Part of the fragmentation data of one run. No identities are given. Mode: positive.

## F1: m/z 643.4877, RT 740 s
# Product m/z  Intensity
105.0659  0.162
149.1333  0.131
151.0745  0.175
163.0772  0.140
167.0783  0.203
173.1322  0.167
181.0508  0.247
207.0659  0.255
209.0749  0.274
219.0956  0.129
253.0712  0.348
271.0789  0.227
336.2195  0.159
359.2222  0.178
384.2688  0.208
385.2726  0.205
423.1983  0.378
468.3598  0.156
495.3311  0.195
495.3946  0.164
517.3160  0.189
531.2458  0.162
535.3249  1.000
639.5432  0.307
640.5587  0.159
641.3411  0.274
641.4747  0.438
643.4862  0.740

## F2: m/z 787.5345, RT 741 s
# Product m/z  Intensity
105.0696  0.092
137.0955  0.193
184.0752  0.091
212.1266  0.083
255.1416  0.084
285.1647  0.100
291.1859  0.093
300.1572  0.349
305.1537  0.134
328.1528  0.144
346.1657  0.181
347.1725  0.118
364.1740  0.086
377.1746  0.087
593.4268  0.217
614.3576  0.083
616.3954  0.081
617.4046  0.084
674.3993  0.083
675.4225  0.091
705.5349  0.142
706.5351  0.078
727.5260  0.159
728.5197  0.152
731.4634  0.123
784.5660  0.137
785.5692  0.121
787.5401  1.000

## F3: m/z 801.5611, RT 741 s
# Product m/z  Intensity
128.1082  0.075
148.1116  0.069
167.1012  0.074
269.0781  0.081
333.2063  0.082
337.2117  0.101
351.1042  0.095
387.3466  0.077
409.3413  0.060
467.3503  0.060
471.3467  0.080
487.4011  0.069
536.2885  0.075
537.2716  0.060
578.2723  0.070
583.7614  0.085
688.4186  0.060
738.4334  0.069
745.5060  0.149
746.4839  0.070
797.4380  0.075
797.5317  0.106
798.4534  0.111
798.6145  0.093
799.4614  0.173
799.5408  0.148
799.6333  0.137
801.5645  1.000

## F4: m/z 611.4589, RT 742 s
# Product m/z  Intensity
145.1025  0.160
173.1258  0.101
177.1281  0.095
178.1000  0.115
202.1132  0.089
204.1376  0.283
233.1896  0.089
248.1334  0.089
276.1187  0.188
301.1718  0.103
312.3280  0.113
319.2195  0.154
335.2162  0.210
345.2459  0.141
346.2373  0.164
350.1973  0.337
355.0710  0.113
390.1860  0.400
406.2496  0.226
441.2595  0.127
502.3143  1.000
503.3175  0.212
558.3862  0.089
568.4527  0.115
608.5464  0.101
609.4391  0.158
609.5255  0.107
611.4543  0.307

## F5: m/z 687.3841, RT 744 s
# Product m/z  Intensity
64.0430  0.070
120.0923  0.065
171.1165  0.061
190.1291  0.073
226.1688  0.072
247.1773  0.065
340.1365  0.083
346.2822  0.076
349.2009  0.078
391.2988  0.062
409.2957  0.070
462.2393  0.059
499.3110  0.065
507.2856  0.121
534.2637  0.165
535.2717  0.775
536.2715  0.305
537.2705  0.110
551.4082  0.066
659.3951  0.057
670.3851  0.129
671.5718  0.061
684.5200  0.086
684.5648  0.076
685.3741  0.247
685.4340  0.083
685.4900  0.147
687.3869  1.000

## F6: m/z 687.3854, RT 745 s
# Product m/z  Intensity
135.1157  0.104
145.1066  0.051
184.1709  0.054
186.1275  0.053
205.1095  0.060
228.0782  0.055
240.1367  0.051
269.1776  0.053
339.2916  0.057
388.3226  0.073
389.3243  0.069
494.5675  0.054
507.2759  0.076
534.2620  0.219
535.2701  0.763
536.2706  0.246
537.2722  0.120
593.3205  0.056
669.3792  0.094
670.3870  0.128
683.5206  0.062
683.5669  0.079
684.4787  0.093
685.2780  0.064
685.3890  0.077
685.4337  0.154
685.4966  0.112
687.3879  1.000

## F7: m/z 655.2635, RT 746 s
# Product m/z  Intensity
109.1012  0.096
139.0781  0.105
149.0962  0.126
166.0773  0.068
175.1111  0.111
205.0909  0.078
215.1404  0.097
341.2166  0.086
367.2073  0.074
388.2403  0.073
397.2304  0.074
400.2367  0.074
400.2646  0.084
441.4024  0.073
493.2901  0.083
494.1789  0.094
559.2727  0.153
561.2832  0.070
595.2484  0.196
596.2413  0.250
597.2510  0.162
598.2531  0.179
627.2211  0.096
634.9219  0.073
636.4363  0.079
652.3679  0.070
653.4931  0.442
655.2678  1.000

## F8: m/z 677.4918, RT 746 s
# Product m/z  Intensity
105.0695  0.061
111.0868  0.073
113.0596  0.075
133.1051  0.071
141.0553  0.075
142.0830  0.073
187.1197  0.088
199.1030  0.068
203.1410  0.059
206.1990  0.081
219.1017  0.069
230.1253  0.074
279.1420  0.073
283.2642  0.100
286.1758  0.070
331.1893  0.089
335.1945  0.068
336.2242  0.064
337.2326  0.085
465.3330  0.111
521.3885  0.090
585.4504  0.074
651.9835  0.071
674.4543  0.101
674.5141  0.205
675.4802  0.212
675.5160  0.302
677.4995  1.000

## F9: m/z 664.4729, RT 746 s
# Product m/z  Intensity
109.1022  0.130
119.0822  0.087
175.1532  0.085
200.1095  0.137
234.1477  0.087
240.1552  0.111
278.1465  0.118
281.7632  0.095
290.2219  0.122
316.1939  0.107
317.1802  0.088
334.2004  0.105
336.2088  0.111
340.1771  0.111
375.2427  0.094
380.2057  0.170
407.2861  0.107
440.2314  0.158
441.2345  0.105
448.3322  0.094
492.3272  0.140
510.3471  0.127
552.3487  0.266
661.4908  0.403
662.4745  0.145
662.5217  0.205
662.5604  0.189
664.4786  1.000

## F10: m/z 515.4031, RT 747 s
# Product m/z  Intensity
95.0858  0.072
122.0998  0.052
134.0949  0.112
188.0535  0.105
193.1191  0.739
194.1209  0.119
199.1099  0.068
229.1187  0.065
237.1098  0.424
238.1047  0.084
239.1264  0.131
355.1693  0.065
443.2262  0.065
447.2129  0.079
498.4673  0.049
513.4202  0.085
515.4066  1.000

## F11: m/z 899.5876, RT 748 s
# Product m/z  Intensity
221.1551  0.156
275.1242  0.146
349.1273  0.243
375.1927  0.299
388.1735  0.227
406.1775  0.146
422.2152  0.141
517.2808  0.164
531.2459  0.281
535.2729  0.150
549.2419  0.158
559.2347  0.222
563.2626  0.528
564.2611  0.166
591.2585  0.418
592.2659  0.505
593.2809  0.139
608.2983  0.146
622.2732  0.202
623.2824  0.316
624.3007  0.200
788.4641  0.135
840.5796  0.187
842.5739  0.191
896.6418  0.185
897.5063  0.449
897.6180  0.216
899.5984  1.000

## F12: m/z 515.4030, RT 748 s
# Product m/z  Intensity
105.0700  0.044
134.1020  0.024
144.0855  0.033
145.0444  0.032
173.0801  0.032
181.1016  0.043
193.1201  0.594
194.1236  0.053
197.1280  0.032
199.1149  0.029
227.2007  0.024
237.1086  0.436
238.1157  0.059
239.1246  0.066
241.1491  0.028
335.3671  0.037
479.2827  0.032
498.4032  0.024
498.4630  0.025
499.4542  0.021
515.4057  1.000

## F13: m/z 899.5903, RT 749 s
# Product m/z  Intensity
303.1229  0.164
315.1692  0.178
342.1737  0.232
349.1272  0.295
360.1681  0.150
375.1967  0.172
404.1765  0.168
406.1866  0.271
423.2063  0.178
532.2321  0.214
534.2588  0.152
559.2640  0.302
560.2601  0.182
563.2637  0.383
591.2543  0.527
607.2637  0.182
623.2877  0.495
643.4248  0.146
645.4547  0.212
788.4771  0.166
839.5712  0.302
840.5670  0.345
842.5786  0.337
897.5216  0.361
897.5706  0.235
897.6301  0.174
897.6801  0.367
899.5971  1.000

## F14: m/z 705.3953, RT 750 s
# Product m/z  Intensity
227.1987  0.040
535.2703  1.000
536.2740  0.406
537.2756  0.126
703.5042  0.031
705.4011  0.288

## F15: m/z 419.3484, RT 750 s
# Product m/z  Intensity
125.0603  0.033
141.0535  0.035
153.0541  1.000
154.0572  0.146
155.0626  0.032
417.2548  0.031
417.4058  0.043
419.3522  0.781

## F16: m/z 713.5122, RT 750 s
# Product m/z  Intensity
134.0924  0.045
145.1073  0.069
177.0943  0.063
204.0873  0.046
217.1237  0.064
238.0696  0.054
243.0622  0.047
294.1266  0.044
382.3269  0.048
389.2165  0.093
424.2673  0.053
425.2872  0.050
426.3042  0.042
498.3372  0.065
499.3334  0.066
545.4163  0.070
559.3997  0.041
582.4022  0.041
583.4115  0.069
607.3444  0.084
709.5825  0.318
710.4985  0.064
710.5876  0.241
711.4863  0.125
711.5468  0.155
711.5820  0.197
713.5159  1.000

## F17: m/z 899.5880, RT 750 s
# Product m/z  Intensity
314.1727  0.544
331.1114  0.307
342.1670  0.367
349.1229  0.307
388.1722  0.675
406.1856  0.738
462.2594  0.293
517.2578  0.272
518.2640  0.314
531.2453  0.297
535.2769  0.332
559.2720  0.537
560.2749  0.406
563.2756  0.438
564.2683  0.431
591.2587  0.572
592.2606  0.520
593.2792  0.449
623.2939  0.378
625.2709  0.336
788.4644  0.258
842.5775  0.823
843.5739  0.516
896.5095  0.325
896.6888  0.311
897.5411  0.661
897.6354  0.357
899.5906  1.000

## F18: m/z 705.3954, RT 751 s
# Product m/z  Intensity
438.2785  0.049
535.2703  1.000
536.2732  0.312
537.2814  0.060
701.5187  0.044
702.5359  0.042
702.5853  0.033
703.5102  0.093
703.5585  0.064
705.3988  0.282

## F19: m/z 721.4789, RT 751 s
# Product m/z  Intensity
146.1161  0.093
175.0753  0.106
193.0815  0.104
219.0699  0.077
247.0579  0.073
249.0756  0.144
265.0657  0.077
267.0857  0.235
285.0979  0.141
325.0741  0.072
335.2199  0.096
336.1721  0.076
533.2552  0.076
535.2827  0.142
553.2686  0.087
555.4068  0.078
605.3120  0.082
607.3500  0.092
610.3558  0.111
661.4704  0.116
665.4214  0.165
717.5770  0.075
718.5301  0.119
718.5894  0.149
719.3976  0.082
719.4709  0.822
719.5735  0.537
721.4842  1.000

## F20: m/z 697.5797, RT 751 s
# Product m/z  Intensity
105.0681  0.086
123.1168  0.055
134.0956  0.584
146.1169  0.114
163.1225  0.071
221.0725  0.063
266.0833  0.082
293.2416  0.103
300.2904  0.075
317.2091  0.073
370.3123  0.132
398.3033  1.000
399.3095  0.579
400.3105  0.053
422.3083  0.053
427.2867  0.076
459.3199  0.057
461.3742  0.052
599.2451  0.071
694.4567  0.050
694.5515  0.160
695.4266  0.096
695.5118  0.129
695.5785  0.134
696.0081  0.065
697.5872  0.173

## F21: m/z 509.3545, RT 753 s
# Product m/z  Intensity
158.0870  0.083
161.1333  0.091
166.0812  0.075
227.2053  0.091
228.2317  0.060
230.1455  0.075
234.2313  0.061
250.2516  0.127
262.2541  0.824
263.2504  0.297
280.2639  0.226
281.2731  0.070
397.2364  0.111
398.2371  0.071
404.2338  0.088
437.2301  0.108
460.4605  0.057
469.3299  0.139
470.3379  0.138
472.4544  0.090
473.4572  0.094
490.4610  1.000
491.4626  0.317
492.4619  0.098
507.3232  0.102
507.3980  0.078
507.4467  0.077
509.3600  0.717

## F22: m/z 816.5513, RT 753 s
# Product m/z  Intensity
215.1037  0.098
231.1043  0.103
232.0998  0.113
259.0994  0.249
265.1075  0.110
277.1078  0.224
283.1193  0.101
305.1036  0.423
306.1059  0.186
323.1129  0.547
324.1148  0.203
362.1564  0.158
379.1737  0.137
389.1896  0.120
565.3669  0.102
700.4850  0.148
702.4058  0.099
703.4564  0.101
704.4362  0.122
706.5145  0.148
707.4011  0.128
753.5341  0.122
754.5322  0.160
757.5551  0.123
759.5030  0.368
813.5617  0.497
814.5550  0.499
816.5618  1.000

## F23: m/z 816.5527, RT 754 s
# Product m/z  Intensity
231.0979  0.152
259.1002  0.261
260.1019  0.065
277.1078  0.205
281.1019  0.086
283.1164  0.068
287.0919  0.154
305.0997  0.489
316.1565  0.092
323.1117  0.509
325.1140  0.084
333.1627  0.066
360.1446  0.088
361.1652  0.064
454.2500  0.066
647.3831  0.147
648.3832  0.068
700.4802  0.079
704.4380  0.092
753.5363  0.137
756.5309  0.115
756.6021  0.070
757.5334  0.106
759.5032  0.216
760.5105  0.224
813.5602  0.328
814.5518  0.303
816.5590  1.000

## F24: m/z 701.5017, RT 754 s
# Product m/z  Intensity
236.1379  0.038
262.1372  0.040
267.0903  0.050
306.2047  0.050
357.2021  0.074
375.1910  0.109
376.1737  0.102
381.2732  0.037
399.3860  0.036
403.1428  0.036
420.2724  0.039
425.2515  0.035
431.2534  0.084
444.3031  0.035
459.3156  0.115
460.3196  0.057
505.3214  0.038
535.2742  0.063
536.2719  0.047
589.3847  0.136
590.3755  0.038
670.4711  0.048
697.5508  0.067
698.4958  0.060
698.9821  0.076
699.3727  0.038
699.5403  0.054
701.5058  1.000

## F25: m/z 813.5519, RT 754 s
# Product m/z  Intensity
118.1228  0.178
203.0970  0.230
231.1026  0.145
259.0961  0.364
259.1511  0.178
277.1085  0.263
281.0973  0.150
288.1636  0.147
305.1021  0.261
305.1585  0.150
323.1094  0.477
362.1640  0.223
475.2334  0.147
536.3077  0.139
601.4175  0.152
641.4146  0.186
644.4089  0.212
703.4294  0.182
731.5453  0.148
737.5124  0.215
753.5377  0.405
754.5438  0.145
756.5361  0.373
757.5355  0.219
759.5048  0.200
811.4877  0.156
811.6423  0.137
813.5621  1.000

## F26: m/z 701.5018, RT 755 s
# Product m/z  Intensity
179.1103  0.069
223.0897  0.047
271.2109  0.042
306.1294  0.070
324.1479  0.042
357.2003  0.093
359.3265  0.042
375.1848  0.060
376.1858  0.087
376.2506  0.055
426.3360  0.047
431.2546  0.060
459.3206  0.146
460.3115  0.048
461.3391  0.068
487.3094  0.052
488.2979  0.081
505.3267  0.057
509.4233  0.047
515.3690  0.052
589.3824  0.118
590.3813  0.132
594.3991  0.074
638.4847  0.044
698.4860  0.052
698.5539  0.064
699.5279  0.056
701.5070  1.000

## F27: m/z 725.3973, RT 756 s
# Product m/z  Intensity
60.0271  0.058
134.0947  0.214
139.1141  0.054
205.1107  0.046
210.1215  0.045
214.1303  0.056
268.0953  0.056
356.3056  0.052
386.2637  0.052
400.3210  0.087
420.2841  0.065
421.2653  0.047
460.3966  0.043
462.2742  0.066
481.3055  0.056
486.3743  0.067
507.2740  0.066
534.2579  0.086
535.2688  0.926
536.2717  0.463
537.2708  0.055
539.3578  0.052
721.4879  0.107
722.4854  0.173
722.5386  0.066
723.3864  0.235
723.5507  0.186
725.4048  1.000

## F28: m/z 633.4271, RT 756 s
# Product m/z  Intensity
182.1256  0.051
207.1032  0.043
225.1203  0.062
274.2293  0.061
289.1781  0.044
297.1267  0.067
312.1613  0.059
315.1945  0.111
316.1958  0.122
341.2967  0.106
353.2134  0.043
375.2549  0.046
376.1231  0.048
409.1811  0.083
449.2509  0.049
501.2183  0.049
519.7753  0.046
521.3100  0.220
522.3050  0.126
523.3120  0.091
524.3112  0.059
598.4859  0.060
616.5889  0.061
623.8500  0.069
630.4769  0.156
631.4428  0.204
631.4880  0.188
633.4334  1.000

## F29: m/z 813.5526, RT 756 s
# Product m/z  Intensity
175.1137  0.132
259.0972  0.136
277.1021  0.224
287.0877  0.220
288.1563  0.132
293.1713  0.155
302.1449  0.209
305.1017  0.189
316.1546  0.153
323.1111  0.306
338.1650  0.161
360.1375  0.166
362.1602  0.255
380.1711  0.130
450.2881  0.138
467.2679  0.128
515.2461  0.352
641.4134  0.136
644.4061  0.341
647.3719  0.158
737.5175  0.174
753.5349  0.171
754.5284  0.156
756.5352  0.581
759.4947  0.349
811.4962  0.145
811.6054  0.192
813.5623  1.000

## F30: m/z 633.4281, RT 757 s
# Product m/z  Intensity
135.1195  0.094
193.1233  0.078
205.1210  0.064
207.1089  0.044
225.1116  0.058
289.1768  0.093
315.1925  0.076
316.1881  0.043
338.2653  0.057
339.1913  0.057
357.1938  0.041
371.1985  0.049
377.1384  0.051
391.1773  0.064
392.2755  0.058
409.1837  0.071
411.2041  0.060
449.2487  0.048
465.2365  0.068
521.3031  0.184
522.3047  0.064
523.3252  0.136
582.5574  0.064
624.6608  0.058
630.4975  0.165
631.3300  0.065
631.4863  0.226
633.4312  1.000

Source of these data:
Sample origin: Cyanobacteria
Acquired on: maXis
Preparation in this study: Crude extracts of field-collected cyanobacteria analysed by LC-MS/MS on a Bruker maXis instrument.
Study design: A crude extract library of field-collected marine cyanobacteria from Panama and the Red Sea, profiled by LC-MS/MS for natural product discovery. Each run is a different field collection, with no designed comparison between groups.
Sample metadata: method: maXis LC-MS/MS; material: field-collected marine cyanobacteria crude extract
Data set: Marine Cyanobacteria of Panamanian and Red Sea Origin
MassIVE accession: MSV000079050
